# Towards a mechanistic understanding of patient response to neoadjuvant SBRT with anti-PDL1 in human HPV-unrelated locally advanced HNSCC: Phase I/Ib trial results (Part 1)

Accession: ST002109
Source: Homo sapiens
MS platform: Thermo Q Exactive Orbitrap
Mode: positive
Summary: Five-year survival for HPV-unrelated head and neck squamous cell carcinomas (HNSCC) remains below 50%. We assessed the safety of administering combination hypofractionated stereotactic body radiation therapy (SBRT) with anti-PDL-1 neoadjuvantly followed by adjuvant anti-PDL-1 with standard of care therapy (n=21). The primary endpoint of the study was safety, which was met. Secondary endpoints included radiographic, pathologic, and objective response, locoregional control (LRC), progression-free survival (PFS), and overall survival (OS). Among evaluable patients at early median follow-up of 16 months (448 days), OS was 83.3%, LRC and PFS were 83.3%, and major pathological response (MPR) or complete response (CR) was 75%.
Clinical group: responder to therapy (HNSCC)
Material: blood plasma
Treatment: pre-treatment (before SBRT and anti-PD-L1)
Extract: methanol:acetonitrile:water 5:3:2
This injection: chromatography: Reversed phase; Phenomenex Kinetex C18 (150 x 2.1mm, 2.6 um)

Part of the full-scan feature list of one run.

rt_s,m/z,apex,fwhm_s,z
112,125.082,8.2e4,5,-
112,94.546,7.8e4,3,-
112,390.112,7.3e4,6,-
112,125.096,7.2e4,6,-
112,214.123,6.1e4,5,-
112,227.175,5.7e4,3,-
112,175.071,5.4e4,5,-
112,87.045,5.3e4,5,-
112,114.559,5.0e4,3,-
112,567.114,5.0e4,3,-
112,187.096,9.5e4,7,-
112,337.014,9.3e4,5,-
112,117.066,8.4e4,8,-
112,97.992,8.3e4,4,-
112,255.232,6.1e4,11,-
112,111.044,5.5e4,5,-
112,94.547,4.9e4,5,-
112,195.138,5.9e4,6,-
112,96.045,5.8e4,5,-
112,174.012,5.6e4,3,-
112,137.065,5.2e4,7,-
112,167.055,5.0e4,4,-
113,146.060,2.4e5,5,-
113,556.173,1.4e5,7,-
113,516.306,1.0e5,5,-
113,702.213,1.0e5,4,-
113,186.222,7.6e4,2,-
113,593.157,7.0e4,6,-
113,509.189,6.0e4,5,-
113,127.050,5.8e4,8,-
113,356.070,5.2e4,5,-
113,269.211,5.1e4,9,-
113,181.122,5.0e4,8,-
113,228.232,4.9e4,2,-
113,194.118,4.6e4,8,-
113,100.051,4.3e4,8,-
113,582.207,1.9e5,5,1
113,69.046,1.6e5,8,-
113,83.081,1.5e5,6,-
113,508.376,1.3e5,9,-
113,164.067,1.1e5,6,-
113,283.108,1.1e5,2,-
113,332.206,1.1e5,6,-
113,75.056,1.0e5,10,-
113,127.112,1.0e5,5,-
113,136.076,8.6e4,5,-
113,215.128,8.4e4,6,-
113,332.106,8.2e4,2,-
113,130.159,8.1e4,11,-
113,537.149,6.9e4,8,-
113,98.072,6.3e4,2,-
113,156.065,5.9e4,5,-
113,185.116,5.8e4,4,-
113,112.076,5.7e4,5,-
113,85.029,5.6e4,5,-
113,223.169,5.6e4,4,-
113,520.139,4.7e4,5,-
113,227.128,4.7e4,2,-
113,190.071,2.2e5,12,-
113,75.101,2.0e5,10,-
113,656.225,1.2e5,5,1
113,240.180,1.2e5,7,-
113,199.169,1.1e5,5,-
113,128.107,1.0e5,6,-
113,125.071,9.8e4,6,-
113,149.045,7.7e4,6,-
113,207.159,6.9e4,4,-
113,170.081,5.3e4,8,-
113,227.164,5.0e4,4,-
113,302.232,4.7e4,2,-
113,165.091,4.6e4,2,-
114,176.071,1.4e5,3,-
114,142.123,9.8e4,10,-
114,130.065,9.3e4,3,-
114,111.519,8.9e4,7,-
114,225.060,8.6e4,10,-
114,173.078,6.4e4,5,-
114,200.201,4.2e4,3,-
114,100.040,6.3e4,10,-
114,725.556,6.2e4,9,-
114,309.227,5.9e4,3,-
114,223.988,2.3e5,9,-
114,238.086,2.0e5,2,-
114,82.638,1.7e5,3,-
114,378.041,1.7e5,9,-
114,83.487,1.6e5,2,-
114,107.071,1.5e5,3,-
114,550.244,1.1e5,2,-
114,277.095,9.5e4,1,-
114,103.051,9.3e4,9,-
114,690.562,8.6e4,9,-
114,166.086,8.2e4,10,-
114,519.138,7.9e4,10,-
114,557.173,7.3e4,4,-
114,167.107,7.2e4,6,-
114,380.256,7.2e4,7,-
114,142.086,6.7e4,6,-
114,841.340,6.6e4,7,-
114,610.183,6.6e4,5,-
114,139.112,6.4e4,10,-
114,73.533,6.1e4,3,-
114,481.348,5.7e4,6,-
114,482.324,5.7e4,7,-
114,230.175,5.5e4,2,-
114,89.507,5.3e4,7,-
114,548.370,5.3e4,2,-
114,264.090,5.3e4,3,-
114,115.076,5.1e4,7,-
114,241.074,5.0e4,6,-
114,172.097,5.0e4,2,-
114,465.286,3.9e4,2,-
114,326.186,1.4e5,2,-
114,182.096,1.1e5,3,-
114,291.053,8.9e4,2,-
114,208.076,8.6e4,2,-
114,212.201,6.9e4,4,-
114,212.164,6.4e4,5,-
114,124.051,6.0e4,6,-
114,143.081,5.8e4,6,-
114,770.564,5.6e4,8,-
114,219.174,5.1e4,2,-
114,111.092,4.4e4,3,-
114,225.138,4.4e4,7,-
115,140.011,1.2e5,6,-
115,305.186,1.1e5,2,-
115,131.534,1.1e5,9,-
115,89.060,1.0e5,7,-
115,288.160,5.1e4,5,-
115,121.101,4.8e4,7,-
115,171.076,1.2e5,12,-
115,178.086,6.7e4,5,-
115,111.081,5.8e4,6,-
115,241.180,4.3e4,2,-
115,87.092,4.1e4,6,-
115,480.344,2.0e5,8,-
115,81.046,1.8e5,11,-
115,790.558,1.6e5,7,1
115,98.985,1.4e5,4,-
115,566.321,1.0e5,5,-
115,468.308,1.0e5,5,1
115,328.248,7.2e4,3,-
115,129.127,6.8e4,3,-
115,271.227,6.6e4,10,-
115,122.097,5.5e4,11,-
115,211.169,5.2e4,9,-
115,153.127,4.8e4,7,-
115,197.117,4.1e4,4,-
115,115.077,4.0e4,2,-
116,155.047,1.0e5,3,-
116,149.060,7.8e4,3,-
116,363.216,6.4e4,2,-
116,202.144,5.1e4,2,-
116,81.018,4.4e4,6,-
116,160.097,3.9e4,3,-
116,225.184,2.7e4,3,-
117,482.360,1.7e5,8,1
117,95.061,8.3e4,12,-
117,146.118,7.0e4,4,-
117,281.247,4.8e4,9,-
117,256.263,4.7e4,5,-
117,382.271,4.5e4,2,-
117,216.196,4.3e4,3,-
117,798.597,3.8e4,7,-
117,100.113,3.8e4,4,-
117,447.116,3.5e4,2,-
117,95.086,3.4e4,8,-
117,228.232,3.0e4,5,-
117,200.164,7.0e4,3,-
117,269.201,3.6e4,3,-
117,99.081,3.3e4,7,-
117,783.631,3.0e4,6,-
117,813.682,2.1e5,8,1
117,542.323,2.0e5,4,-
117,466.316,1.7e5,4,-
117,750.590,1.0e5,6,-
117,673.526,7.4e4,8,-
117,141.091,6.5e4,10,-
117,570.354,6.1e4,7,-
117,449.309,6.1e4,3,-
117,297.242,5.8e4,2,-
117,168.077,4.7e4,2,-
117,800.614,4.4e4,6,-
117,834.594,4.4e4,4,-
117,745.556,4.4e4,6,-
117,142.050,4.2e4,3,-
117,235.133,3.9e4,6,-
117,357.245,3.8e4,6,-
117,184.985,3.7e4,2,-
117,237.872,3.6e4,4,-
117,476.277,3.4e4,3,-
118,811.667,1.7e5,9,1
118,448.305,1.2e5,3,-
118,226.216,1.1e5,5,-
118,255.206,1.0e5,4,-
118,116.053,8.3e4,10,-
118,757.621,6.8e4,7,-
118,746.602,6.7e4,3,-
118,171.138,5.7e4,11,-
118,534.295,5.6e4,7,-
118,123.117,5.2e4,9,-
